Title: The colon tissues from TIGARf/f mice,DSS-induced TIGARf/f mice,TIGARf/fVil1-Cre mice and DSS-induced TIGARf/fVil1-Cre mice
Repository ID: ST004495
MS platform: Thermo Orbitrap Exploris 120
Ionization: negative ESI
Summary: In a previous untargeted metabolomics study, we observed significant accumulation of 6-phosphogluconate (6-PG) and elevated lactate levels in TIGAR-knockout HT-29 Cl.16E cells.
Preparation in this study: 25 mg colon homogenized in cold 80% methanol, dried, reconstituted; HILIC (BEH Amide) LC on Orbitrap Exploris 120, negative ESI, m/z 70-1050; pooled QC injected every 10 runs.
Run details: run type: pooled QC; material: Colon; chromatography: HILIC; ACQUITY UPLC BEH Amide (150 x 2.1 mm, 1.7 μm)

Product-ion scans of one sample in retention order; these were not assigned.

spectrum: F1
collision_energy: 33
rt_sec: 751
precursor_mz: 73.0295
peak_list:
  72.9931: 103
  73.0295: 999

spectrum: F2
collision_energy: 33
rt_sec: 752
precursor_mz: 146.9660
peak_list:
  61.9884: 999
  146.9661: 123

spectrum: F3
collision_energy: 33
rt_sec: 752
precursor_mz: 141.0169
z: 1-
peak_list:
  59.0138: 999
  141.0170: 104

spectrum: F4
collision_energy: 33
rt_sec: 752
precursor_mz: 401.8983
peak_list:
  61.9885: 759
  65.9198: 26
  102.1280: 24
  146.9663: 999
  202.0788: 293
  203.0867: 170
  231.9441: 153
  316.9220: 56

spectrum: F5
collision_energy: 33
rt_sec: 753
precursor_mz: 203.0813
peak_list:
  117.9286: 187
  121.0137: 119
  203.0845: 999

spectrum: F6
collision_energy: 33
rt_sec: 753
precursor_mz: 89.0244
peak_list:
  60.1489: 66
  89.0243: 999

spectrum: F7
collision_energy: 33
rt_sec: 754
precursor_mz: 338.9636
peak_list:
  170.0046: 40
  183.0120: 999
  184.0196: 52
  197.0270: 60
  202.0788: 100
  203.0868: 39
  214.9143: 66
  238.9502: 165
  239.0733: 21
  256.9073: 66
  256.9605: 288
  274.9717: 34
  278.9429: 371
  338.9628: 148

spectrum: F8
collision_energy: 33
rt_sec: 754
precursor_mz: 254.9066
peak_list:
  154.9473: 358
  172.9580: 369
  176.9291: 50
  183.1392: 157
  194.9396: 71
  202.0788: 759
  203.0869: 304
  254.9068: 999

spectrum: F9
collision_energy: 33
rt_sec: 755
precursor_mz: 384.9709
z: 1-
peak_list:
  61.9888: 28
  154.1422: 27
  156.9819: 24
  168.9893: 596
  202.0788: 999
  203.0867: 487
  333.7330: 29
  384.9720: 63

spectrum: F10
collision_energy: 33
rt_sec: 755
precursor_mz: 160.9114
peak_list:
  66.0096: 50
  116.9286: 176
  125.8990: 21
  134.0344: 31
  142.9254: 39
  145.0271: 134
  152.8246: 24
  160.9114: 999

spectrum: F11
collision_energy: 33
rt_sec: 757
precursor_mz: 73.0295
peak_list:
  72.9931: 84
  73.0294: 999

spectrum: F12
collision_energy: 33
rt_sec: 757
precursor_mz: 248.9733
peak_list:
  57.0408: 27
  80.9651: 34
  93.0346: 35
  124.1136: 31
  139.1817: 29
  166.9836: 71
  185.0050: 28
  202.0788: 714
  202.1009: 59
  203.0871: 294
  205.1598: 897
  248.9736: 999

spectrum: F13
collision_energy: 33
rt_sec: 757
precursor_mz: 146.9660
peak_list:
  61.9883: 999
  119.0237: 13
  146.9660: 106

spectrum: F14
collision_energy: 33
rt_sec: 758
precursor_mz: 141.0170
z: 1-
peak_list:
  59.0138: 999
  141.0169: 103

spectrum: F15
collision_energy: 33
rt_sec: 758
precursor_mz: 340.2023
peak_list:
  61.9883: 83
  183.0120: 169
  184.0155: 122
  198.0309: 14
  202.0568: 17
  202.0788: 222
  203.0869: 101
  215.9135: 13
  239.9504: 23
  254.9052: 28
  257.9607: 55
  258.9573: 13
  279.9429: 68
  340.2027: 999

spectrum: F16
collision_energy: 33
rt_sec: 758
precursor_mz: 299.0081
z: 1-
peak_list:
  59.0140: 56
  65.0883: 39
  81.9613: 44
  185.0084: 57
  201.0721: 67
  202.0788: 999
  202.1009: 76
  203.0866: 514
  282.9933: 106

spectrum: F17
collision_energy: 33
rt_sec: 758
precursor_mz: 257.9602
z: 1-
peak_list:
  61.9883: 41
  154.9475: 44
  202.0788: 459
  202.1007: 35
  203.0873: 202
  214.9145: 73
  215.9139: 143
  221.9420: 24
  239.9509: 452
  257.9618: 999

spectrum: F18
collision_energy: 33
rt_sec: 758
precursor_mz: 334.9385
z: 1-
peak_list:
  56.0207: 13
  59.0138: 131
  79.9573: 14
  96.9601: 162
  202.0788: 335
  203.0862: 153
  249.0555: 15
  254.9066: 999
  255.2330: 471
  255.2662: 26
  272.9191: 16
  274.8783: 22
  278.9439: 19
  318.8869: 15

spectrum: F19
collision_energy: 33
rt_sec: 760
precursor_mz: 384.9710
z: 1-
peak_list:
  138.0666: 28
  168.9894: 667
  201.0693: 46
  202.0788: 999
  203.0863: 589
  220.9755: 33
  384.9735: 57

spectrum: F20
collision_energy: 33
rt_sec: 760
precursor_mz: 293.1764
peak_list:
  71.0140: 27
  96.9601: 195
  192.1158: 22
  202.0788: 242
  203.0863: 104
  205.1236: 16
  214.9152: 24
  220.1470: 157
  221.1546: 331
  232.9248: 38
  236.1054: 283
  274.8809: 999
  275.8804: 77
  293.1780: 598

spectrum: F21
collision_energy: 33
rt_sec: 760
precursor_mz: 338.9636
peak_list:
  119.0504: 18
  170.0047: 28
  183.0121: 999
  184.0197: 57
  197.0275: 60
  202.0788: 255
  203.0863: 130
  214.9151: 52
  238.9502: 137
  239.0740: 23
  256.9071: 57
  256.9610: 268
  278.9432: 286
  338.9633: 111

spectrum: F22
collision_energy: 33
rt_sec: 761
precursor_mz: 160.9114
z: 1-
peak_list:
  66.0098: 47
  116.9283: 119
  118.0161: 31
  134.0345: 25
  142.9252: 47
  145.0270: 95
  160.9114: 999

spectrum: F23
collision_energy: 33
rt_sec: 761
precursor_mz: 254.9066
peak_list:
  154.9475: 458
  172.9581: 355
  176.9291: 86
  183.1396: 151
  202.0788: 840
  203.0866: 481
  254.9068: 999

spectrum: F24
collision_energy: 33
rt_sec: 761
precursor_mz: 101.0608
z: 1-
peak_list:
  74.0035: 23
  101.0608: 999

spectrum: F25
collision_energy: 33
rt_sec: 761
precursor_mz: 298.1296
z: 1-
peak_list:
  91.9056: 32
  101.0614: 70
  140.1584: 28
  151.0765: 73
  180.0678: 38
  183.0126: 44
  184.0155: 64
  202.0788: 999
  203.0868: 501
  252.9380: 30
  254.1408: 56
  254.9068: 168
  298.1319: 979

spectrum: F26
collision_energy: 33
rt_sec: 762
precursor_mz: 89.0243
peak_list:
  68.6564: 71
  83.6777: 67
  89.0244: 999

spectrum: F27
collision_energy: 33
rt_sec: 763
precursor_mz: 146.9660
peak_list:
  61.9884: 999
  119.0237: 16
  146.9660: 115

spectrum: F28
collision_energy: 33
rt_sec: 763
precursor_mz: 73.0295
peak_list:
  72.9932: 47
  73.0295: 999

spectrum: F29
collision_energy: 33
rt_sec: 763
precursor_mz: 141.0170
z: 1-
peak_list:
  59.0139: 999
  141.0172: 101

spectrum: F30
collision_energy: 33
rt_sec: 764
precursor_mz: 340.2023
peak_list:
  61.9883: 102
  146.1850: 8
  183.0124: 145
  184.0155: 126
  198.0311: 10
  202.0788: 110
  203.0870: 41
  215.9134: 12
  239.9511: 23
  254.9062: 32
  257.9621: 56
  278.9403: 13
  279.9442: 65
  340.2026: 999
